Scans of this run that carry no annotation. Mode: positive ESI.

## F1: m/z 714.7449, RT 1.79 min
122.9245 93
190.9116 41
206.8859 32
242.9247 6
258.8991 66
274.8728 100
290.8465 12
326.8858 3
342.8606 8
358.8355 3
394.8738 5
410.8493 8
426.8224 2
568.4692 2
591.2598 2

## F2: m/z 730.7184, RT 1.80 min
57.0089 2
66.0503 2
69.8976 2
72.0247 2
116.9551 3
122.9245 70
177.8953 2
186.8775 3
190.9117 28
206.8855 40
234.1284 3
258.8995 33
274.8429 5
274.8727 100
290.8468 19
342.8599 9
358.8365 4
410.8450 5
426.8205 3
486.2544 3

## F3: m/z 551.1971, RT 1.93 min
82.9076 3
86.0966 4
95.0487 3
105.0177 2
117.0544 2
132.1016 3
136.0616 7
137.0454 3
152.0564 100
210.1410 2
268.1027 13
275.3100 2
284.0988 6
303.1042 8
307.0445 4
334.7994 4
334.8347 5
334.8701 3
371.1674 4
373.1804 7
387.1578 3
430.2035 2

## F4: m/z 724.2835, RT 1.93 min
70.0653 2
73.8739 2
84.0807 2
85.0288 4
97.0286 2
127.0389 2
137.0592 5
145.0495 3
158.8616 2
182.0811 7
280.1180 3
281.9988 2
309.1132 3
321.1105 12
350.1378 4
370.1635 7
382.1640 100
384.1775 3
400.1747 16
544.2175 5
562.2252 12
724.2794 69

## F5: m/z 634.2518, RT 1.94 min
161.0599 6
214.2528 3
232.0191 3
276.1226 100
368.1498 7
395.2993 3
454.1841 5
472.0946 5
472.1960 48
547.9315 3
634.2451 29

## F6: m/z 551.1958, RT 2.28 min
136.0617 12
152.0564 100
268.1032 27
284.0990 6
307.0479 4
325.3811 2
467.0613 2
490.1156 2

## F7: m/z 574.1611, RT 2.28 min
50.9302 1
51.0512 1
79.0525 1
82.9064 1
130.0929 1
132.1014 2
136.0614 6
159.0279 11
174.0384 58
213.2399 1
281.3402 2
290.0865 3
291.0663 10
306.0802 100
307.0847 3
334.7921 2
334.8270 4
334.8631 2
446.8476 2

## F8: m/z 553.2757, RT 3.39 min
82.9289 8
138.1231 6
167.0639 6
188.0701 100
205.0969 81
208.8519 6
227.8768 7
334.7019 16
334.7431 19
404.9788 7
422.7786 11

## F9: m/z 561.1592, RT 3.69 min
64.0658 3
82.9134 3
106.0996 3
220.1821 3
287.0546 6
325.0574 16
334.6896 4
334.7296 12
399.1031 9
422.7500 7
443.1434 3
550.8879 3
561.1551 100

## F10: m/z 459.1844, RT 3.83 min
50.9694 1
54.9637 1
89.0593 1
165.0900 3
184.8760 1
193.1184 2
195.1350 2
211.1301 9
243.0459 3
245.0615 6
271.0396 2
287.0363 21
289.0233 2
289.0529 37
289.0844 1
313.0684 2
373.1814 4
415.1924 19
459.1807 100

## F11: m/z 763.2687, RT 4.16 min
94.0762 1
165.8408 1
169.2010 1
213.0798 2
231.0902 2
237.0243 1
239.0585 4
257.0691 30
275.0801 18
280.0856 1
331.0997 6
341.0883 2
401.0651 1
401.1110 63
419.1216 100
442.1385 4
477.1576 4
617.1440 3
763.2726 23

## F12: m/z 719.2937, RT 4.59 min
83.0860 2
174.9686 100
184.9895 7
186.9685 2
192.9784 2
196.9891 4
202.9999 2
215.9955 2
216.9785 1
227.0000 4
233.9812 2
234.9895 61
245.0103 45
257.0079 1
267.0673 4
294.0023 5
295.0078 5
305.0316 19
327.0868 2
335.8539 1
387.1064 13
573.0822 2

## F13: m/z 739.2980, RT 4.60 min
158.9959 24
177.0070 12
219.0177 28
229.0366 6
243.0542 5
254.9944 39
273.0045 100
296.0219 5
314.0270 4
358.8736 5
359.6926 5
371.1382 14
389.1476 11
407.1135 80
425.1293 6
710.2455 5

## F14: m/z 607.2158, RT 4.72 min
97.0649 3
106.9231 2
115.0762 2
136.0616 27
137.0458 5
137.0661 3
175.0367 2
202.0597 3
250.1289 2
251.1310 2
275.0876 7
285.1132 2
309.8724 2
324.0950 15
355.1147 100
376.1618 2
377.1643 3
396.1422 3
438.1585 2
439.1636 4
545.2787 4
607.2070 19

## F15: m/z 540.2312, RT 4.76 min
88.0115 2
97.0288 4
97.0650 12
109.0283 2
115.0753 2
127.0389 4
136.0616 100
186.8833 2
232.1192 5
241.1070 9
250.1303 8
294.1189 4
350.1433 3
376.1605 10
394.1711 7
396.9419 2
403.6624 2
420.1523 3
433.9093 2
438.1609 18
515.3008 2

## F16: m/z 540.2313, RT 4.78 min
55.0186 2
97.0289 5
97.0651 15
109.0289 2
115.0751 4
127.0389 4
136.0617 100
232.1195 5
241.1065 8
250.1293 10
259.1173 1
276.1069 1
294.1191 4
319.0504 1
376.1610 9
394.1718 6
420.1504 3
438.1613 18

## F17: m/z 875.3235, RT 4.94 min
158.9961 25
173.0119 53
177.0067 13
191.0223 21
201.0067 55
211.0266 9
219.0172 52
229.0380 46
233.0329 52
243.0538 42
244.9966 12
261.0279 58
271.0485 21
293.1057 8
311.1158 11
323.1152 10
325.1322 14
371.1368 35
389.1475 28
413.1476 57
431.1581 30
457.1375 100

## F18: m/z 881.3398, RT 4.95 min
77.9746 1
104.9928 3
123.0329 1
183.0264 3
185.0416 7
207.0244 3
289.0519 5
311.0318 3
337.1615 100
377.1539 51
398.7513 1
419.1645 83
441.1725 9
463.1539 56
718.0792 1

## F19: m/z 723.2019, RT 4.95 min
158.9962 31
173.0119 63
177.0068 15
191.0225 27
201.0070 62
211.0274 11
219.0173 66
229.0380 52
233.0327 66
241.0374 9
243.0534 51
244.9958 16
261.0278 77
271.0474 22
293.1056 9
311.1163 14
325.1313 20
371.1368 39
389.1471 28
413.1475 58
431.1584 31
457.1376 100

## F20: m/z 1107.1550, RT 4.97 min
325.0039 12
343.0103 8
361.0218 73
379.0324 19
385.0238 16
403.0334 27
427.0342 6
439.0343 11
457.0460 8
469.0422 9
487.0550 67
505.0658 28
511.0538 100
529.0656 36
547.0782 11
573.0573 13
581.1139 6
611.0483 14
629.0583 7
747.5833 6
815.1105 54
818.7427 5

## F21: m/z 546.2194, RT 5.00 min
70.9329 3
82.9120 4
97.0653 10
136.0616 100
180.1727 4
200.0467 4
241.1068 4
287.0540 5
334.6636 4
334.6983 6
334.7321 8
394.2036 5
546.2156 5

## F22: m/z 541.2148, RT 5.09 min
97.0653 13
100.1012 6
127.0388 15
137.0455 100
189.9672 5
334.7168 19
334.7540 8
407.2929 5
421.1353 16
439.1475 12
457.1580 10

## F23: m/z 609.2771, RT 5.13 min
69.0713 2
83.0860 3
85.0286 3
97.0651 7
127.0389 5
136.0616 5
137.0456 100
245.0659 4
259.1176 6
285.0753 28
337.1112 4
405.3666 3
421.1345 27
439.1451 27
457.1562 34
595.7960 3

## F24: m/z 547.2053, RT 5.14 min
51.9872 1
55.0186 2
97.0285 5
97.0650 16
109.0285 2
115.0752 4
127.0389 13
137.0456 100
216.1863 2
241.1061 6
295.1066 2
334.6796 3
334.7162 7
334.7739 2
334.7881 2
367.2808 8
386.0935 2
389.1752 2
421.1347 13

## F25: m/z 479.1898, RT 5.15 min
53.0002 2
70.0580 2
214.9882 2
231.1351 6
245.0623 3
271.0423 4
289.0526 10
393.1863 8
435.1409 3
435.1975 36
441.1729 5
479.1860 100

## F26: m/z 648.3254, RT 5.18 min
97.0290 3
97.0651 11
127.0391 3
133.1015 2
136.0616 100
175.1480 3
232.1186 6
241.1063 5
250.1292 18
259.1170 6
294.1191 8
334.6812 2
334.7165 7
376.1603 12
394.1713 18
412.1815 3
420.1516 6
422.7933 2
438.1616 33
456.1702 5
604.3324 3
648.3230 22

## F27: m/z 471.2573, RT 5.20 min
60.0264 2
83.0124 2
147.0436 17
334.6706 4
334.7062 10
334.7675 4
381.2097 3
410.6602 3
471.2557 100

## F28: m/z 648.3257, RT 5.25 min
82.9001 2
97.0652 11
109.0283 2
127.0384 2
136.0616 100
232.1194 4
241.1071 6
250.1297 10
259.1173 8
334.6972 3
334.7380 7
356.9526 2
376.1601 9
394.1713 18
412.1806 3
420.1508 4
433.2049 2
438.1624 17
456.1715 3
504.6844 2
604.3350 4
648.3199 10

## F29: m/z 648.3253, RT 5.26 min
65.9351 2
74.0372 2
97.0649 10
115.0756 3
127.0390 4
136.0616 100
137.0462 2
169.8000 2
232.1183 3
241.1070 5
250.1299 13
259.1171 7
294.1181 4
334.7003 5
334.7441 6
376.1623 7
394.1717 19
412.1832 4
420.1549 3
438.1614 22
456.1729 7
648.3237 16

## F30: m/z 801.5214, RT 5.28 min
86.0967 10
100.0505 13
118.1226 7
126.0312 4
171.0870 6
201.1230 8
272.1593 8
334.6935 11
334.7342 9
334.7598 5
571.3177 6
670.4816 6
746.1442 6
774.8087 5
801.5174 100

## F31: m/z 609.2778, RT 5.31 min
55.0184 2
78.8704 1
83.0856 2
86.0825 1
97.0652 8
109.0286 2
115.0754 3
127.0390 7
137.0456 100
180.8841 2
241.1064 4
259.1172 6
263.2746 2
289.2327 2
309.2782 2
334.6939 3
334.7344 6
421.1346 14
439.1465 18
457.1552 31

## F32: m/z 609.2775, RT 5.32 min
66.8871 2
85.0292 3
95.8986 3
97.0651 11
115.0755 4
127.0389 8
137.0457 100
187.2327 3
211.1292 3
224.7720 3
259.1167 5
287.0547 3
296.9380 3
305.0492 3
421.1357 23
439.1459 22
457.1555 25

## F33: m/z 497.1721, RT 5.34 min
70.0653 2
85.0288 4
100.0367 3
127.0388 9
137.0456 5
157.8090 3
219.0150 3
237.0292 3
249.1095 9
273.0602 3
285.1382 3
309.1372 4
334.7153 4
334.7504 5
377.1472 5
411.1679 100
429.1779 22
432.1743 3
453.1801 24
453.3473 3
497.1770 56

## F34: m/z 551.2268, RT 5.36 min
68.9977 2
82.9026 3
103.9248 2
111.8455 2
141.1082 2
203.0523 2
245.0628 11
287.0350 3
289.0524 92
303.0475 4
334.7239 4
334.7626 3
400.8758 2
465.2257 6
489.2382 2
507.2395 11
515.2849 9
516.6816 2
533.2170 4
551.2260 100

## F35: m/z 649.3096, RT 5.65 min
69.0938 5
82.9152 8
97.0148 6
97.0654 12
125.8352 5
127.0387 5
137.0457 100
138.8191 5
149.9070 6
334.7767 14
334.8170 5
334.8335 6
421.1366 17
439.1469 18
449.9397 8
509.5892 7

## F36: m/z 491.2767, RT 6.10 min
55.0550 2
56.9139 2
69.0491 3
82.8995 3
83.8687 3
130.0499 19
143.8577 3
159.0656 5
165.0909 3
334.8090 3
334.8433 10
334.9139 3
362.2323 100
491.2763 10

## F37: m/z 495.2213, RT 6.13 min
72.0813 1
201.0367 8
203.0523 28
325.0886 2
341.0837 16
343.0993 100
355.1724 8
495.2193 47

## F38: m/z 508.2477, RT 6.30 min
86.0968 100
132.1019 4
135.0806 2
173.0964 3
185.2354 2
211.1681 2
227.0830 33
325.9199 2
334.8535 5
334.8982 5
359.1404 4
407.8297 2
423.0034 2
453.3258 2
508.2446 26

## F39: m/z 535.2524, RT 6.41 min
55.9608 2
82.9055 2
83.0657 2
85.8745 2
103.9869 2
146.0961 2
287.0550 10
326.8022 2
334.8910 10
343.0988 9
395.2036 48
402.1411 2
491.2615 7
518.4653 2
535.2509 100

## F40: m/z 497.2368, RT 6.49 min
102.9197 1
104.1068 4
169.0476 1
184.0725 3
201.0357 2
243.0473 12
245.0626 9
249.1816 5
271.0405 5
284.8940 1
287.0370 61
289.0526 73
343.0983 2
345.1117 2
379.1716 10
382.2534 1
411.2357 3
423.1617 94
453.1879 2
453.2451 19
497.2327 100

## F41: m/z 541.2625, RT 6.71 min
203.0517 4
269.0627 17
271.0783 100
289.0522 1
345.1517 2
355.1727 2
387.1233 4
389.1410 24
423.1980 56
497.2695 1
541.2609 27

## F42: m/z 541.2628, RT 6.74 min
130.9666 2
133.8911 1
183.8888 2
185.1208 1
203.0519 2
224.7816 2
226.0351 1
269.0624 19
271.0783 100
289.0522 2
323.0915 2
334.8133 4
334.8521 2
334.8788 2
371.6582 1
382.0502 2
387.1235 2
389.1415 14
398.7586 2
423.1979 67
497.2771 2
541.2616 21

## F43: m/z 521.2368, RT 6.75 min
201.0372 15
203.0524 53
220.9546 3
271.9600 3
298.1482 3
334.8233 6
334.8665 7
346.7188 3
355.1704 16
367.0990 13
369.1148 100
440.3782 3
521.2353 52

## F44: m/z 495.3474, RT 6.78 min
81.0704 18
95.0858 32
121.1012 32
123.1168 20
135.1165 30
137.1324 23
149.1321 28
163.1473 21
175.1470 20
189.1634 32
191.1792 25
203.1796 19
245.1533 71
263.1784 25
275.1707 18
279.1738 26
281.1894 48
359.2223 24
399.3021 28
417.3148 100
435.3246 56
477.3362 19

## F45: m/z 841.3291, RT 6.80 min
69.0704 4
100.0635 2
112.9681 3
113.9098 2
145.8232 2
153.1273 11
334.8044 3
334.8431 9
334.9006 4
365.1011 12
517.2214 100
615.4888 6
670.4724 3
746.1462 3
818.2471 3

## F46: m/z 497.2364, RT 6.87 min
104.1071 1
184.0737 1
334.8303 1
343.0994 21
345.1150 100
497.2350 39

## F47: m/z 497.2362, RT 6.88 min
184.0731 1
343.0993 20
345.1150 100
497.2347 40

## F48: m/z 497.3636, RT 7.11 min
81.0703 13
95.0858 31
121.1008 14
133.1012 13
135.1167 23
145.1008 16
169.1006 19
185.1323 16
189.1635 38
191.1791 100
199.1480 17
201.1629 24
203.1785 20
211.1479 36
215.1426 16
217.1586 14
229.1580 50
247.1685 15
419.3295 64
437.3403 70
479.3491 23
497.3594 55

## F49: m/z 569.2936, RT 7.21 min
81.0704 2
142.0290 1
153.0757 1
297.0936 5
299.1100 18
355.1718 5
417.1722 6
423.1591 3
441.1732 3
451.2296 100
453.9200 2
505.3190 1
569.2909 42

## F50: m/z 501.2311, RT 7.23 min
62.0532 1
107.9075 2
145.8158 2
169.1449 2
281.0990 46
281.1280 3
287.1092 10
355.0991 5
373.1106 9
383.1668 100
501.2311 12

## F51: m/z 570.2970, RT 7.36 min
203.0513 4
204.0561 2
271.0406 2
289.0521 5
290.0559 3
297.0939 12
298.0975 11
299.1096 66
300.1130 52
355.1724 4
356.1746 5
415.1578 3
416.1606 6
417.1723 14
418.1756 28
424.1653 1
441.1737 2
442.1765 3
451.2297 18
452.2328 77
526.3079 2
570.2953 100

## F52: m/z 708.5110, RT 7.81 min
57.0704 2
439.2029 12
495.2651 87
551.3275 100
607.3900 95
663.4525 67

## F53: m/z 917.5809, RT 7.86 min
480.2541 5
503.2434 25
517.2215 9
521.2540 17
535.2261 6
547.2322 11
551.2564 15
552.2641 19
561.2048 5
565.2440 36
579.2620 62
580.2698 9
595.2535 8
606.2453 17
607.2544 47
621.2692 38
638.2722 8
639.2776 100
799.5519 9
885.5508 43
899.5412 13
917.5738 51

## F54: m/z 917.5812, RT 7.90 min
503.2445 22
517.2231 10
521.2531 14
535.2275 5
547.2325 10
551.2590 13
552.2635 20
561.2267 4
565.2442 28
579.2618 60
580.2689 9
589.2438 5
595.2543 9
606.2465 17
607.2543 42
621.2688 36
638.2751 7
639.2784 100
799.5510 9
885.5503 41
899.5405 13
917.5729 55

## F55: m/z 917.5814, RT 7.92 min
480.2500 5
503.2439 22
517.2200 9
521.2557 12
535.2277 6
547.2320 10
551.2582 12
552.2661 23
565.2440 32
579.2616 67
580.2705 8
589.2448 5
595.2549 7
606.2455 17
607.2543 47
621.2703 38
638.2692 7
639.2788 100
799.5507 10
885.5507 45
899.5402 11
917.5726 52

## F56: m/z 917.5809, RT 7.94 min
480.2509 6
503.2440 24
517.2211 9
521.2537 15
535.2253 5
547.2353 9
551.2720 15
552.2663 25
565.2442 33
579.2620 66
580.2676 9
589.2452 5
595.2565 6
606.2465 17
607.2546 44
621.2706 37
638.2720 6
639.2794 100
799.5476 10
885.5506 44
899.5413 13
917.5737 55

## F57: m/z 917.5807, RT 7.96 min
480.2536 5
503.2435 25
517.2222 8
520.2432 5
521.2561 14
547.2332 10
551.2701 17
552.2793 25
565.2442 35
579.2619 71
580.2688 10
589.2441 7
595.2471 5
606.2454 18
607.2545 42
621.2709 39
638.2714 7
639.2804 100
799.5530 9
885.5514 40
899.5413 10
917.5740 55

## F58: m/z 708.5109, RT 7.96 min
57.0704 2
383.1402 1
439.2026 12
495.2653 96
551.3277 100
607.3903 90
607.4946 1
663.4525 60

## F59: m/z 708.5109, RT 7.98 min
57.0704 2
439.2031 13
495.2650 90
551.3277 100
607.3902 87
663.4526 56

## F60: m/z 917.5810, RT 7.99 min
480.2492 5
503.2440 23
517.2212 8
520.2478 5
521.2539 12
547.2327 11
551.2703 19
552.2793 25
565.2441 33
579.2615 68
580.2689 9
589.2452 4
595.2543 7
606.2469 16
607.2541 47
621.2706 39
638.2728 6
639.2793 100
799.5495 8
885.5505 44
899.5427 10
917.5733 52

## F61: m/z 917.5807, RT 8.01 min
480.2519 5
503.2438 22
517.2217 6
520.2462 5
521.2526 15
547.2339 10
551.2711 16
552.2793 23
565.2440 37
579.2616 69
580.2682 11
595.2539 5
606.2468 20
607.2543 45
621.2704 39
638.2720 8
639.2802 100
799.5481 11
858.5605 5
885.5511 44
899.5432 10
917.5746 48

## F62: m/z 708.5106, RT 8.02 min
57.0705 2
439.2025 12
495.2651 92
551.3276 100
553.3343 1
607.3901 95
663.4523 64

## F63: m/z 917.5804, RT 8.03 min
503.2444 23
517.2196 6
520.2466 5
521.2557 14
547.2345 7
551.2701 17
552.2781 25
561.2294 4
565.2431 34
579.2615 68
580.2687 9
589.2420 5
595.2536 5
606.2474 17
607.2543 51
621.2706 38
638.2714 9
639.2803 100
799.5520 11
885.5506 44
899.5458 9
917.5744 56

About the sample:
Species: Eryngium yuccifolium
Mass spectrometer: Orbitrap Fusion
Study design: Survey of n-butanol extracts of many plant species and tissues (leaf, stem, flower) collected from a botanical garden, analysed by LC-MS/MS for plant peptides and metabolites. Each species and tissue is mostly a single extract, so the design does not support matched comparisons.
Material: flower
Setting: botanical garden, adult live plants
Project: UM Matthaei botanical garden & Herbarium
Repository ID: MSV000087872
